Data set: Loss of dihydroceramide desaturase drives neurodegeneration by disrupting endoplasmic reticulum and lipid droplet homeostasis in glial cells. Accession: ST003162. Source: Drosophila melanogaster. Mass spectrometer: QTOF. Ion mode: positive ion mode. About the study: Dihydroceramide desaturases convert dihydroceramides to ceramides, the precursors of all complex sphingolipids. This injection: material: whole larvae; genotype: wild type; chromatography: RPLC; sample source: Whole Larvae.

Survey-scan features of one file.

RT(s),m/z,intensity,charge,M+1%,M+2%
79,279.686,3.4e3,-,-,-
79,279.075,3.3e3,-,-,-
79,447.068,3.3e3,-,-,-
79,97.029,2.6e3,-,-,-
79,318.203,2.5e3,-,-,-
79,469.070,2.4e3,-,-,-
79,460.253,2.4e3,-,-,-
79,503.278,2.3e3,-,-,-
79,546.292,2.1e3,-,-,-
79,316.141,2.1e3,-,-,-
79,374.236,1.6e3,-,-,-
79,250.094,1.6e3,-,-,-
79,522.203,1.0e4,1,26,-
79,286.213,9.3e3,1,22,-
79,206.153,8.8e3,-,-,-
79,173.021,8.0e3,-,-,-
79,279.156,7.4e3,-,-,-
79,304.163,7.2e3,-,-,-
79,319.161,7.1e3,-,-,-
79,273.145,6.9e3,1,28,-
79,261.037,6.8e3,-,-,-
79,207.006,5.9e3,-,-,-
79,288.228,5.4e3,-,-,-
79,227.011,5.3e3,-,-,-
79,351.177,4.8e3,-,-,-
79,324.059,4.7e3,-,-,-
79,766.216,4.5e3,-,-,-
79,436.161,4.5e3,-,-,-
79,352.063,4.3e3,-,-,-
79,247.140,3.9e3,-,-,-
79,337.144,3.4e3,-,-,-
79,601.332,3.4e3,-,-,-
79,219.005,3.1e3,-,-,-
79,152.057,3.0e3,-,-,-
79,221.150,2.9e3,-,-,-
79,684.256,2.8e3,-,-,-
79,362.150,2.7e3,-,-,-
79,106.050,2.6e3,-,-,-
79,129.103,2.6e3,-,-,-
79,499.288,2.5e3,-,-,-
79,119.047,2.4e3,-,-,-
79,402.241,2.4e3,-,-,-
79,97.076,2.3e3,-,-,-
79,317.218,2.3e3,-,-,-
79,302.244,2.1e3,-,-,-
79,333.176,2.1e3,-,-,-
79,81.034,1.9e3,-,-,-
79,237.016,1.9e3,-,-,-
79,432.280,1.8e3,-,-,-
79,120.080,1.6e3,-,-,-
80,604.164,1.0e4,-,-,-
80,80.973,9.1e3,-,-,-
80,282.120,8.1e3,-,-,-
80,399.145,7.6e3,1,24,-
80,124.087,7.4e3,-,-,-
80,166.063,7.1e3,-,-,-
80,233.150,7.0e3,-,-,-
80,144.102,6.4e3,-,-,-
80,686.098,6.0e3,-,-,-
80,302.135,5.9e3,-,-,-
80,357.056,5.7e3,-,-,-
80,545.069,5.7e3,-,-,-
80,272.172,5.5e3,-,-,-
80,544.059,5.5e3,-,-,-
80,244.130,5.0e3,-,-,-
80,191.140,4.3e3,-,-,-
80,1135.017,4.1e3,2,124,-
80,325.114,4.1e3,-,-,-
80,268.104,4.0e3,-,-,-
80,98.096,3.8e3,-,-,-
80,62.963,3.5e3,-,-,-
80,288.203,3.4e3,-,-,-
80,88.086,3.3e3,-,-,-
80,225.123,3.3e3,-,-,-
80,511.097,3.2e3,-,-,-
80,338.183,3.2e3,-,-,-
80,274.187,3.1e3,-,-,-
80,450.019,3.1e3,-,-,-
80,80.049,2.9e3,-,-,-
80,244.166,2.8e3,-,-,-
80,85.064,2.8e3,-,-,-
80,162.077,2.2e3,-,-,-
80,115.087,2.2e3,-,-,-
80,253.128,2.1e3,-,-,-
80,425.215,2.1e3,-,-,-
80,1146.008,1.0e4,2,147,-
80,330.073,9.4e3,-,-,-
80,689.211,8.9e3,1,32,-
80,432.223,5.3e3,-,-,-
80,114.102,4.3e3,-,-,-
80,131.128,3.9e3,-,-,-
80,626.145,3.6e3,-,-,-
80,313.030,3.6e3,-,-,-
80,300.003,3.4e3,-,-,-
80,229.130,3.2e3,-,-,-
80,230.186,3.2e3,-,-,-
80,133.097,3.0e3,-,-,-
80,566.041,2.4e3,-,-,-
80,625.134,2.3e3,-,-,-
80,157.106,2.1e3,-,-,-
80,117.103,2.1e3,-,-,-
80,106.029,1.7e3,-,-,-
81,103.039,9.9e3,-,-,-
81,195.003,9.8e3,-,-,-
81,331.148,6.4e3,-,-,-
81,102.091,6.3e3,-,-,-
81,648.127,6.0e3,-,-,-
81,144.048,5.3e3,-,-,-
81,290.085,4.5e3,-,-,-
81,221.019,3.7e3,-,-,-
81,304.101,3.3e3,-,-,-
81,647.117,3.3e3,-,-,-
81,164.118,3.1e3,-,-,-
81,1153.997,2.9e3,2,109,-
81,543.132,2.5e3,-,-,-
81,180.078,2.5e3,-,-,-
81,380.167,2.3e3,-,-,-
81,192.074,1.9e3,-,-,-
81,379.038,1.8e3,-,-,-
81,425.970,1.7e3,-,-,-
81,708.079,1.7e3,-,-,-
81,86.031,1.6e3,-,-,-
81,424.959,1.4e3,-,-,-
81,260.990,1.4e3,-,-,-
81,327.993,8.8e3,1,10,-
81,213.076,4.9e3,-,-,-
81,90.976,4.8e3,-,-,-
81,239.111,4.6e3,-,-,-
81,168.963,4.3e3,-,-,-
81,179.090,4.2e3,-,-,-
81,392.034,4.1e3,-,-,-
81,501.079,2.8e3,-,-,-
81,374.039,2.5e3,-,-,-
81,559.101,2.2e3,-,-,-
81,670.110,2.0e3,-,-,-
81,326.982,1.8e3,-,-,-
81,569.068,1.6e3,-,-,-
81,274.043,1.5e3,-,-,-
81,298.993,1.4e3,-,-,-
82,296.066,8.7e3,1,11,-
82,485.064,7.9e3,1,15,-
82,200.067,5.6e3,-,-,-
82,238.967,3.7e3,-,-,-
82,321.985,3.5e3,-,-,-
82,765.180,3.4e3,-,-,-
82,191.075,3.4e3,-,-,-
82,226.951,3.3e3,-,-,-
82,226.105,3.3e3,-,-,-
82,150.077,3.1e3,-,-,-
82,352.055,3.1e3,-,-,-
82,216.922,2.5e3,-,-,-
82,533.156,2.3e3,-,-,-
82,343.966,2.2e3,-,-,-
82,124.937,1.9e3,-,-,-
82,559.037,1.8e3,-,-,-
82,362.959,1.6e3,-,-,-
82,385.952,1.6e3,-,-,-
82,707.221,1.4e3,-,-,-
82,296.024,1.3e3,-,-,-
82,142.948,7.7e3,-,-,-
82,481.022,5.8e3,1,15,62
82,264.014,5.7e3,-,-,-
82,491.051,3.0e3,-,-,-
82,118.122,3.0e3,-,-,-
82,170.061,2.5e3,-,-,-
82,266.011,2.1e3,-,-,-
82,543.023,2.0e3,-,-,-
82,222.888,2.0e3,-,-,-
82,285.996,1.7e3,-,-,-
82,767.178,1.4e3,-,-,-
83,145.049,6.0e3,-,-,-
83,82.944,5.3e3,-,-,-
83,87.044,4.4e3,-,-,-
83,151.047,4.1e3,-,-,-
83,88.076,3.7e3,-,-,-
83,98.918,3.0e3,-,-,-
83,538.982,2.5e3,-,-,-
83,188.035,2.5e3,-,-,-
83,540.979,2.3e3,-,-,-
83,274.090,2.2e3,-,-,-
83,254.019,2.1e3,-,-,-
83,290.160,1.9e3,-,-,-
83,556.952,1.8e3,-,-,-
83,248.149,1.5e3,-,-,-
83,549.010,1.4e3,-,-,-
83,96.921,8.4e3,-,-,-
83,245.161,8.2e3,-,-,-
83,214.006,4.4e3,-,-,-
83,101.071,3.2e3,-,-,-
83,258.981,2.2e3,-,-,-
83,554.956,2.0e3,-,-,-
83,279.988,1.5e3,-,-,-
84,180.903,9.0e3,-,-,-
84,177.024,7.1e3,-,-,-
84,236.997,5.8e3,-,-,-
84,114.892,5.5e3,-,-,-
84,192.025,5.1e3,-,-,-
84,496.996,4.6e3,-,-,-
84,244.012,3.4e3,-,-,-
84,132.986,1.9e3,-,-,-
